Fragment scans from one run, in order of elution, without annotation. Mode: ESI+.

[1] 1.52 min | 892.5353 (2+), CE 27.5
133.086 <1.00>; 148.310 <0.15>; 174.348 <0.16>; 177.113 <0.27>; 297.543 <0.20>; 445.550 <0.24>; 680.428 <0.25>; 683.979 <0.29>; 1477.342 <0.29>; 1521.318 <0.34>; 1744.936 <0.34>; 1766.489 <0.29>

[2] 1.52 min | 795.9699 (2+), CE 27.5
111.044 <0.14>; 116.508 <0.10>; 133.086 <0.87>; 157.900 <0.10>; 165.393 <0.11>; 177.113 <0.26>; 227.161 <0.12>; 328.887 <0.15>; 378.996 <0.15>; 668.940 <0.16>; 934.812 <0.19>; 1551.878 <0.75>; 1552.871 <1.00>; 1553.866 <0.23>

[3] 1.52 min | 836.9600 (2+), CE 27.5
124.713 <0.19>; 133.086 <1.00>; 150.832 <0.25>; 153.763 <0.24>; 226.360 <0.27>; 271.049 <0.32>; 277.393 <0.31>; 295.015 <0.31>; 400.954 <0.34>; 401.050 <0.37>; 482.293 <0.35>; 686.501 <0.41>; 1217.774 <0.47>

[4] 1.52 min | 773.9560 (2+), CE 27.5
131.070 <0.08>; 133.086 <1.00>; 137.060 <0.10>; 175.096 <0.09>; 177.113 <0.30>; 204.926 <0.11>; 378.550 <0.10>; 482.263 <0.11>; 702.893 <0.12>; 809.327 <0.13>; 949.788 <0.12>; 1508.844 <0.38>; 1509.847 <0.26>

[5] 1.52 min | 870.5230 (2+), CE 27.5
133.086 <1.00>; 165.900 <0.12>; 177.112 <0.21>; 184.212 <0.10>; 192.858 <0.11>; 240.435 <0.13>; 248.714 <0.12>; 285.811 <0.14>; 515.638 <0.15>; 528.671 <0.16>; 531.279 <0.17>; 1006.598 <0.25>; 1286.634 <0.19>; 1701.989 <0.21>

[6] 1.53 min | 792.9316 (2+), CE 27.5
133.086 <1.00>; 146.395 <0.20>; 177.112 <0.32>; 219.143 <0.36>; 497.243 <0.48>; 585.289 <0.53>; 627.448 <0.49>; 628.155 <0.44>; 883.250 <0.44>; 940.172 <0.46>; 1140.068 <0.50>; 1435.728 <0.58>; 1455.442 <0.51>; 1510.706 <0.48>

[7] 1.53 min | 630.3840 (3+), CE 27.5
133.086 <1.00>; 139.136 <0.33>; 169.087 <0.40>; 392.047 <0.60>; 418.442 <0.61>; 482.454 <0.54>; 783.346 <0.62>; 799.146 <0.57>; 1522.339 <0.74>; 1725.988 <0.70>

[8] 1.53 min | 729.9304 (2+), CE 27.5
111.045 <0.09>; 113.060 <0.09>; 117.091 <0.08>; 133.086 <1.00>; 155.071 <0.09>; 173.139 <0.06>; 177.113 <0.24>; 195.124 <0.06>; 199.097 <0.07>; 283.176 <0.09>; 888.301 <0.05>; 1419.793 <0.12>; 1420.775 <0.17>; 1421.817 <0.06>

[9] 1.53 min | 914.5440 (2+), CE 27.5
133.086 <1.00>; 146.404 <0.15>; 161.422 <0.18>; 161.875 <0.19>; 177.112 <0.33>; 413.113 <0.33>; 420.564 <0.24>; 421.391 <0.24>; 567.662 <0.29>

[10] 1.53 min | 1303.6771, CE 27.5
91.948 <0.26>; 91.953 <0.50>; 138.005 <0.24>; 262.994 <0.26>; 491.590 <0.23>; 705.868 <0.22>; 1303.693 <1.00>

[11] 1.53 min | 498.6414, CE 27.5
60.987 <0.42>; 88.990 <0.46>; 91.949 <1.00>; 91.955 <0.67>; 220.137 <0.49>; 439.145 <0.49>

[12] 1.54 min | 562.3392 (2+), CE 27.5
91.951 <1.00>; 115.986 <0.33>; 116.899 <0.38>; 184.073 <0.47>; 191.795 <0.32>; 708.023 <0.37>; 1044.741 <0.38>

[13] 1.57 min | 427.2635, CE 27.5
299.148 <0.01>; 427.268 <1.00>

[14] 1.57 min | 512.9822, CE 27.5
60.076 <0.03>; 86.097 <0.05>; 91.951 <0.08>; 104.107 <0.58>; 105.111 <0.04>; 106.887 <0.03>; 184.074 <1.00>; 185.078 <0.12>; 495.325 <0.04>

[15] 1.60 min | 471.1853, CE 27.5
70.066 <0.05>; 91.953 <0.04>; 120.082 <0.08>; 146.061 <0.09>; 161.072 <0.05>; 219.175 <0.50>; 235.091 <1.00>; 235.114 <0.04>; 237.107 <0.07>; 253.102 <0.14>

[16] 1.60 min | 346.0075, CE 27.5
91.951 <0.49>; 190.838 <0.30>; 203.159 <0.31>; 232.064 <0.33>; 302.031 <1.00>

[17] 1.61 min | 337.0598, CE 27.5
91.949 <0.02>; 132.004 <0.04>; 138.053 <0.02>; 175.046 <0.03>; 178.009 <0.02>; 203.077 <0.07>; 204.025 <0.21>; 217.057 <0.05>; 221.088 <0.06>; 233.052 <0.06>; 247.066 <0.10>; 279.057 <0.16>; 293.071 <0.02>; 337.063 <1.00>

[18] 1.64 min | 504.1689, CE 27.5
125.016 <0.06>; 146.060 <0.74>; 175.087 <0.07>; 179.063 <0.07>; 203.118 <0.09>; 207.058 <0.04>; 238.100 <0.07>; 267.081 <1.00>; 298.122 <0.06>; 504.173 <0.12>

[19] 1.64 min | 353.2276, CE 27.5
91.952 <0.01>; 223.132 <0.01>; 225.111 <0.01>; 309.039 <0.01>; 353.231 <1.00>

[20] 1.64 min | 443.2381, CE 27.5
67.917 <0.04>; 91.953 <0.09>; 118.149 <0.05>; 220.871 <0.05>; 262.869 <0.05>; 313.852 <0.06>; 315.016 <0.06>; 326.240 <0.06>; 332.133 <0.07>; 443.238 <1.00>

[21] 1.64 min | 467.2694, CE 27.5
51.919 <0.05>; 91.949 <0.02>; 274.018 <0.03>; 467.274 <1.00>

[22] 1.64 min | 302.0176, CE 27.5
70.065 <0.03>; 91.949 <0.04>; 112.100 <0.16>; 158.061 <0.07>; 186.046 <0.02>; 201.067 <0.03>; 227.119 <1.00>; 230.000 <0.02>; 261.147 <0.05>; 270.124 <0.84>

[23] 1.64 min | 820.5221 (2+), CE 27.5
125.758 <0.18>; 133.086 <1.00>; 133.344 <0.22>; 134.822 <0.18>; 137.059 <0.26>; 173.343 <0.23>; 177.113 <0.33>; 324.265 <0.27>; 530.999 <0.32>; 827.605 <0.33>

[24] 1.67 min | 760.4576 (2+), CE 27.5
105.030 <0.14>; 133.086 <1.00>; 170.161 <0.14>; 177.113 <0.35>; 455.853 <0.15>; 584.548 <0.18>; 959.444 <0.19>; 1321.607 <0.18>

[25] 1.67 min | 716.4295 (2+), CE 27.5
101.682 <0.17>; 133.086 <1.00>; 177.113 <0.32>; 214.597 <0.17>; 273.697 <0.18>; 300.508 <0.16>; 311.934 <0.23>; 335.849 <0.15>; 395.353 <0.16>

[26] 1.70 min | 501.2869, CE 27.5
72.916 <0.03>; 86.089 <0.03>; 91.953 <0.05>; 122.072 <0.11>; 123.080 <0.03>; 124.088 <0.08>; 139.099 <0.07>; 167.093 <0.06>; 219.175 <0.69>; 265.113 <0.13>; 283.123 <0.44>; 381.022 <0.04>; 445.228 <0.05>; 501.292 <1.00>

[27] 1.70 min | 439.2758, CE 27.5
91.953 <0.06>; 104.107 <0.03>; 184.074 <0.06>; 219.153 <0.03>; 219.175 <1.00>; 219.197 <0.02>; 221.089 <0.02>; 221.111 <0.71>; 439.278 <0.04>

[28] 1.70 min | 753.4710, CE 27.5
89.060 <0.22>; 91.950 <0.09>; 120.067 <0.06>; 133.087 <0.11>; 172.844 <0.06>; 320.843 <0.07>; 330.256 <0.07>; 348.194 <0.06>; 436.246 <0.07>; 438.013 <0.07>; 494.589 <0.06>; 644.429 <0.06>; 686.379 <0.07>; 753.477 <1.00>

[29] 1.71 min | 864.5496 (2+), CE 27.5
133.086 <1.00>; 136.191 <0.42>; 161.927 <0.39>; 194.100 <0.53>; 856.460 <0.77>; 1124.002 <0.76>

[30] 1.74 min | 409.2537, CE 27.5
52.949 <0.01>; 91.949 <0.03>; 98.007 <0.01>; 120.836 <0.01>; 267.232 <0.01>; 328.231 <0.02>; 409.257 <1.00>

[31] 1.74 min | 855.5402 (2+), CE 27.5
133.086 <1.00>; 170.652 <0.36>; 202.807 <0.32>; 240.092 <0.42>; 256.576 <0.37>; 290.077 <0.43>; 305.249 <0.53>; 367.398 <0.48>; 517.895 <0.67>; 1381.548 <0.65>; 1653.660 <0.71>

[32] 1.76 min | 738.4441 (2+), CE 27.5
106.309 <0.21>; 116.473 <0.18>; 126.369 <0.18>; 131.071 <0.27>; 133.087 <1.00>; 144.979 <0.19>; 155.888 <0.21>; 177.113 <0.28>; 233.634 <0.21>

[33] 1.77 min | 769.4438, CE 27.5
89.060 <0.52>; 91.949 <1.00>; 91.954 <0.62>; 174.162 <0.45>; 214.253 <0.44>; 613.928 <0.48>; 769.451 <0.99>

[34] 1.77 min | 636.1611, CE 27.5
59.910 <0.23>; 82.936 <0.28>; 85.958 <0.30>; 91.953 <0.36>; 559.143 <0.34>; 577.155 <0.34>; 636.161 <1.00>

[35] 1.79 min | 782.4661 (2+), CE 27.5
133.086 <1.00>; 249.000 <0.17>; 256.589 <0.19>; 330.968 <0.20>; 440.279 <0.22>; 462.264 <0.23>; 474.877 <0.22>; 481.341 <0.18>; 572.557 <0.23>; 775.722 <0.25>; 1103.961 <0.26>; 1156.810 <0.27>; 1316.649 <0.26>; 1349.943 <0.24>

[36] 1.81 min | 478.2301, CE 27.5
86.097 <0.19>; 104.107 <1.00>; 162.956 <0.04>; 419.161 <0.19>; 478.237 <0.04>

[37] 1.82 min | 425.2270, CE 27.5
50.038 <0.45>; 53.904 <0.48>; 63.050 <0.50>; 91.951 <1.00>; 212.757 <0.67>; 283.847 <0.63>; 301.018 <0.65>; 425.231 <0.85>

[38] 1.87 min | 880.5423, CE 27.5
89.060 <1.00>; 91.949 <0.80>; 91.954 <0.78>; 104.107 <0.95>; 133.086 <0.74>; 184.074 <0.90>; 188.156 <0.40>; 220.023 <0.40>

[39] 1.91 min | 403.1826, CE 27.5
54.901 <0.03>; 57.071 <0.03>; 91.952 <0.10>; 146.982 <0.46>; 181.948 <0.04>; 219.127 <0.04>; 252.854 <0.04>; 257.212 <0.44>; 372.697 <0.04>; 403.187 <1.00>

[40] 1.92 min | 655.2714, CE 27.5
91.949 <0.68>; 91.955 <0.43>; 281.094 <0.36>; 309.125 <1.00>; 591.227 <0.35>

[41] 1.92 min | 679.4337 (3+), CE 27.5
147.852 <0.02>; 178.667 <0.02>; 205.155 <0.02>; 311.065 <0.03>; 312.477 <0.02>; 428.603 <0.03>; 431.396 <0.03>; 679.441 <1.00>; 815.443 <0.04>; 1874.214 <0.05>

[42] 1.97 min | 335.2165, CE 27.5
86.893 <0.01>; 178.797 <0.01>; 335.220 <1.00>

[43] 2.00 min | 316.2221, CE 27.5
53.071 <0.02>; 91.950 <0.03>; 316.226 <1.00>

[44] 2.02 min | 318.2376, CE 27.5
67.971 <0.01>; 91.952 <0.02>; 203.784 <0.01>; 252.062 <0.01>; 318.241 <1.00>

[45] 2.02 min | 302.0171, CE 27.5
56.947 <0.15>; 59.951 <0.17>; 67.931 <0.16>; 70.066 <0.22>; 99.030 <0.20>; 107.103 <0.21>; 112.100 <1.00>; 283.190 <0.20>

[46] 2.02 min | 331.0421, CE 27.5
50.042 <0.27>; 50.925 <0.31>; 91.953 <0.37>; 243.066 <0.56>; 247.055 <0.36>; 287.056 <0.45>; 290.211 <0.42>; 301.120 <1.00>

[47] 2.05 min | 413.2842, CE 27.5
84.900 <0.04>; 91.948 <0.05>; 91.953 <0.07>; 151.868 <0.04>; 237.105 <0.04>; 353.029 <0.08>; 413.289 <1.00>

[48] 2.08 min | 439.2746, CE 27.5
219.175 <1.00>; 221.111 <0.31>; 439.279 <0.10>

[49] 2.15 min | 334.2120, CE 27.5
91.952 <0.98>; 136.968 <0.96>; 144.941 <1.00>; 224.961 <0.82>

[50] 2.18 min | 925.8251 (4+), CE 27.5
309.278 <0.96>; 1205.293 <0.86>; 1224.919 <0.85>; 1319.480 <0.84>; 2592.635 <1.00>

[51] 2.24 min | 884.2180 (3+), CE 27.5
219.763 <0.33>; 249.961 <0.36>; 260.101 <0.37>; 287.251 <0.40>; 307.265 <1.00>; 309.277 <0.79>; 415.246 <0.44>; 526.966 <0.47>; 573.523 <0.52>; 615.552 <0.50>; 1371.220 <0.57>; 2424.003 <0.63>

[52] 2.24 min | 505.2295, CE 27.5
64.664 <0.45>; 65.163 <0.63>; 78.500 <0.47>; 82.037 <0.53>; 91.949 <1.00>; 98.216 <0.51>; 155.862 <0.48>; 295.540 <0.54>

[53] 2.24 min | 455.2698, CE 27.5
120.081 <0.24>; 219.175 <1.00>; 237.106 <0.17>; 455.274 <0.09>

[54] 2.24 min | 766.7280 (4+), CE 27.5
273.893 <0.60>; 472.566 <0.62>; 929.909 <1.00>; 1017.512 <0.66>; 1140.810 <0.81>

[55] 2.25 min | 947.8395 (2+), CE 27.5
133.086 <1.00>; 133.094 <0.20>; 171.046 <0.18>; 177.112 <0.33>; 191.548 <0.19>; 309.280 <0.46>; 504.483 <0.33>; 655.975 <0.32>; 687.032 <0.36>; 1633.363 <0.38>

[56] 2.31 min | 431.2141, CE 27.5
57.070 <0.02>; 69.070 <0.01>; 71.086 <0.02>; 85.101 <0.01>; 91.953 <0.05>; 95.086 <0.02>; 109.102 <0.01>; 146.982 <0.49>; 176.993 <0.02>; 188.010 <0.01>; 285.243 <0.31>; 285.275 <0.01>; 387.190 <0.05>; 431.218 <1.00>

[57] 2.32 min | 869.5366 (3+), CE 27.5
237.496 <0.36>; 283.180 <0.39>; 307.266 <0.54>; 309.281 <1.00>; 438.739 <0.44>; 554.844 <0.59>; 1600.934 <0.76>; 2084.334 <0.57>

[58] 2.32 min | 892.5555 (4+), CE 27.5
273.341 <0.22>; 293.081 <0.21>; 307.265 <0.29>; 309.280 <1.00>; 371.230 <0.25>; 416.291 <0.26>; 508.298 <0.27>; 954.050 <0.31>; 1215.296 <0.33>; 2484.971 <0.41>; 2528.348 <0.39>

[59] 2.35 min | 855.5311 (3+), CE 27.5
177.112 <0.53>; 180.006 <0.11>; 221.139 <0.14>; 281.248 <0.23>; 291.394 <0.14>; 307.265 <0.32>; 309.280 <1.00>; 327.203 <0.21>; 603.080 <0.15>; 937.286 <0.19>; 2285.964 <0.23>

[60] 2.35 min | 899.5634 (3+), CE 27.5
239.150 <0.17>; 243.423 <0.18>; 281.251 <0.19>; 307.265 <0.38>; 309.279 <1.00>; 310.284 <0.26>; 327.205 <0.24>; 371.225 <0.20>; 1697.848 <0.33>

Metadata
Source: Mus musculus
MS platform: Thermo Q Exactive Orbitrap
Material: blood plasma
Medium: linoleic acid-enriched diet
Treatment: vehicle
Sample: chromatography: Reversed phase; Thermo Acclaim C30 (150 x 2.1mm,3um)
Dataset: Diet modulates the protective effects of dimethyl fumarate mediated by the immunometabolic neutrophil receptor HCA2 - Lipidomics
